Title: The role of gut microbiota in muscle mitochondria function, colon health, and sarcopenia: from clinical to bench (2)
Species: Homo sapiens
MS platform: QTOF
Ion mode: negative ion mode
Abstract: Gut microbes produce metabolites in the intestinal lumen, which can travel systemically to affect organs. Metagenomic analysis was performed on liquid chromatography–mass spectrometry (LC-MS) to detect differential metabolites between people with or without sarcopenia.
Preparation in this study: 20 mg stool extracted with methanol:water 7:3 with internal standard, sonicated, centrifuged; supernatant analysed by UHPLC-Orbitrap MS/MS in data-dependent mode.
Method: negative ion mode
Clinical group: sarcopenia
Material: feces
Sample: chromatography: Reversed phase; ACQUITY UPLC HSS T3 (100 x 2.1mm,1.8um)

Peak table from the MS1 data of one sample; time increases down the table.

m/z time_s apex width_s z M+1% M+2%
103.977 9 3.6e2 3 - - -
155.977 16 2.7e2 3 - - -
197.962 18 2.9e2 3 - - -
628.870 25 3.0e2 14 - - -
463.895 30 2.4e2 3 - - -
103.977 37 2.8e2 5 - - -
143.991 41 1.4e3 3 - - -
451.192 41 8.0e2 5 - - -
381.004 41 6.6e2 3 - - -
207.967 41 6.2e2 2 - - -
287.109 41 5.8e2 3 - - -
250.981 41 3.5e2 2 - - -
246.049 41 1.1e3 3 - - -
478.981 41 7.1e2 2 - - -
116.973 41 6.8e2 6 - - -
418.973 41 4.0e2 2 - - -
254.967 42 1.2e3 2 - - -
548.897 42 1.2e3 1 - - -
238.993 42 1.1e3 2 - - -
227.101 42 1.0e3 4 - - -
496.953 42 4.3e2 2 - - -
398.977 42 3.9e2 2 - - -
301.001 42 3.8e2 2 - - -
216.918 43 1.2e3 2 - - -
332.867 43 1.0e3 2 - - -
526.823 43 8.3e2 2 - - -
412.872 43 6.5e2 2 - - -
517.151 43 3.8e2 2 - - -
479.198 43 8.9e2 4 - - -
310.793 43 8.8e2 2 - - -
97.960 43 8.2e2 2 - - -
289.140 43 7.8e2 4 - - -
345.106 43 4.6e2 3 - - -
327.097 43 4.5e2 3 - - -
214.049 44 1.3e3 3 - - -
276.928 44 7.4e2 3 - - -
267.960 44 4.1e2 3 - - -
81.954 44 3.1e2 2 - - -
154.062 44 8.1e2 9 - - -
255.075 44 4.9e2 3 - - -
245.043 44 4.8e2 2 - - -
145.063 45 1.1e3 6 - - -
176.981 45 8.6e2 2 - - -
178.072 45 7.7e2 4 - - -
308.098 45 7.1e2 2 - - -
219.098 45 4.3e2 3 - - -
80.965 45 2.9e2 2 - - -
257.934 45 1.2e3 2 - - -
228.036 45 9.8e2 3 - - -
331.054 45 8.9e2 2 - - -
119.057 45 6.1e2 5 - - -
406.965 45 6.0e2 2 - - -
134.944 45 5.6e2 4 - - -
221.015 45 4.1e2 2 - - -
135.921 45 3.9e2 2 - - -
168.028 46 1.2e3 4 - - -
202.068 46 8.4e2 3 - - -
283.976 46 5.9e2 3 - - -
170.044 46 5.6e2 2 - - -
186.000 46 5.6e2 3 - - -
437.069 46 3.1e2 2 - - -
379.955 46 1.2e3 3 - - -
477.932 46 9.6e2 2 - - -
186.017 46 9.0e2 3 - - -
266.004 46 9.0e2 3 - - -
272.065 46 4.9e2 3 - - -
428.854 46 4.2e2 2 - - -
336.971 47 1.3e3 2 - - -
646.874 47 1.1e3 2 - - -
532.923 47 1.1e3 2 - - -
452.919 47 1.1e3 2 - - -
494.956 47 9.9e2 2 - - -
354.943 47 9.4e2 2 - - -
238.994 47 9.1e2 2 - - -
415.122 47 5.1e2 2 - - -
212.033 47 1.3e3 2 - - -
223.138 47 8.4e2 2 - - -
244.166 47 5.9e2 3 - - -
355.102 47 3.1e2 2 - - -
181.072 48 7.0e2 6 - - -
149.102 48 6.4e2 2 - - -
274.140 48 6.2e2 2 - - -
306.119 48 4.0e2 2 - - -
372.080 48 2.9e2 2 - - -
127.040 48 1.0e3 6 - - -
253.119 48 9.6e2 3 - - -
397.133 48 8.8e2 4 - - -
149.046 48 7.8e2 4 - - -
73.030 48 7.1e2 5 - - -
385.131 48 6.9e2 3 - - -
252.099 48 5.8e2 2 - - -
112.051 48 5.5e2 2 - - -
83.014 48 5.3e2 7 - - -
142.051 48 5.0e2 8 - - -
227.113 48 5.0e2 2 - - -
109.030 48 4.9e2 10 - - -
124.041 48 4.5e2 4 - - -
198.076 48 4.3e2 5 - - -
343.124 48 3.8e2 2 - - -
430.193 48 3.5e2 6 - - -
349.161 49 1.0e3 3 - - -
193.072 49 9.7e2 5 - - -
202.071 49 9.7e2 5 - - -
173.054 49 9.6e2 5 - - -
438.160 49 8.6e2 2 - - -
461.187 49 8.3e2 4 - - -
299.135 49 8.2e2 3 - - -
157.060 49 7.7e2 2 - - -
247.129 49 7.4e2 3 - - -
220.082 49 6.4e2 3 - - -
125.025 49 6.2e2 7 - - -
304.103 49 6.1e2 5 - - -
281.087 49 6.0e2 5 - - -
255.135 49 5.6e2 2 - - -
203.104 49 5.6e2 2 - - -
139.051 49 5.2e2 2 - - -
316.116 49 5.0e2 2 - - -
162.077 49 4.3e2 5 - - -
342.111 49 3.9e2 3 - - -
327.126 49 3.2e2 3 - - -
261.145 49 1.4e3 2 - - -
217.119 49 1.3e3 3 - - -
496.165 49 1.3e3 2 - - -
117.020 49 1.1e3 4 - - -
545.171 49 9.6e2 4 - - -
329.136 49 9.4e2 2 - - -
482.149 49 9.4e2 2 - - -
115.040 49 8.3e2 5 - - -
258.108 49 8.0e2 3 - - -
365.069 49 7.4e2 6 - - -
204.052 49 6.3e2 4 - - -
223.081 49 6.2e2 3 - - -
439.102 49 5.6e2 4 - - -
267.052 49 5.5e2 4 - - -
332.145 49 4.6e2 2 - - -
389.165 49 4.3e2 2 - - -
399.111 49 4.1e2 4 - - -
440.176 50 1.3e3 2 - - -
245.114 50 1.3e3 3 - - -
256.092 50 1.3e3 5 - - -
175.026 50 1.0e3 3 - - -
452.139 50 9.7e2 3 - - -
231.099 50 8.6e2 5 - - -
176.055 50 8.1e2 3 - - -
498.146 50 8.1e2 2 - - -
425.165 50 8.1e2 3 - - -
275.124 50 7.5e2 5 - - -
209.066 50 6.7e2 2 - - -
156.031 50 6.5e2 4 - - -
145.014 50 6.2e2 2 - - -
308.100 50 6.1e2 4 - - -
237.061 50 6.0e2 3 - - -
262.092 50 6.0e2 3 - - -
632.203 50 5.6e2 2 - - -
112.041 50 5.4e2 6 - - -
300.121 50 5.0e2 4 - - -
515.158 50 4.8e2 3 - - -
503.160 50 4.7e2 3 - - -
584.184 50 4.3e2 2 - - -
377.085 50 4.2e2 4 - - -
484.165 50 4.1e2 2 - - -
443.136 50 4.0e2 2 - - -
524.159 50 4.0e2 2 - - -
84.046 50 4.0e2 2 - - -
426.110 50 3.8e2 3 - - -
423.084 50 3.8e2 4 - - -
469.119 50 3.3e2 2 - - -
614.192 50 1.2e3 3 - - -
356.145 50 1.1e3 2 - - -
311.097 50 9.8e2 5 - - -
219.051 50 9.8e2 3 - - -
207.051 50 9.7e2 4 - - -
218.067 50 9.4e2 3 - - -
508.174 50 9.2e2 2 - - -
131.035 50 8.7e2 5 - - -
303.119 50 8.0e2 4 - - -
575.178 50 7.7e2 3 - - -
267.072 50 7.1e2 12 - - -
155.035 50 7.1e2 5 - - -
499.172 50 6.9e2 2 - - -
228.098 50 6.2e2 3 - - -
193.035 50 6.2e2 3 - - -
190.071 50 5.7e2 2 - - -
452.177 50 5.7e2 2 - - -
93.046 50 5.7e2 3 - - -
279.071 50 5.5e2 3 - - -
367.123 50 5.2e2 3 - - -
227.023 50 5.1e2 3 - - -
456.135 50 5.1e2 3 - - -
235.046 50 5.1e2 3 - - -
137.036 50 5.1e2 2 - - -
596.183 50 5.0e2 2 - - -
419.125 50 5.0e2 3 - - -
246.062 50 4.6e2 4 - - -
88.988 50 4.6e2 2 - - -
191.021 50 4.6e2 2 - - -
663.196 50 4.6e2 2 - - -
95.015 50 4.4e2 5 - - -
295.102 50 4.4e2 3 - - -
392.118 50 4.4e2 4 - - -
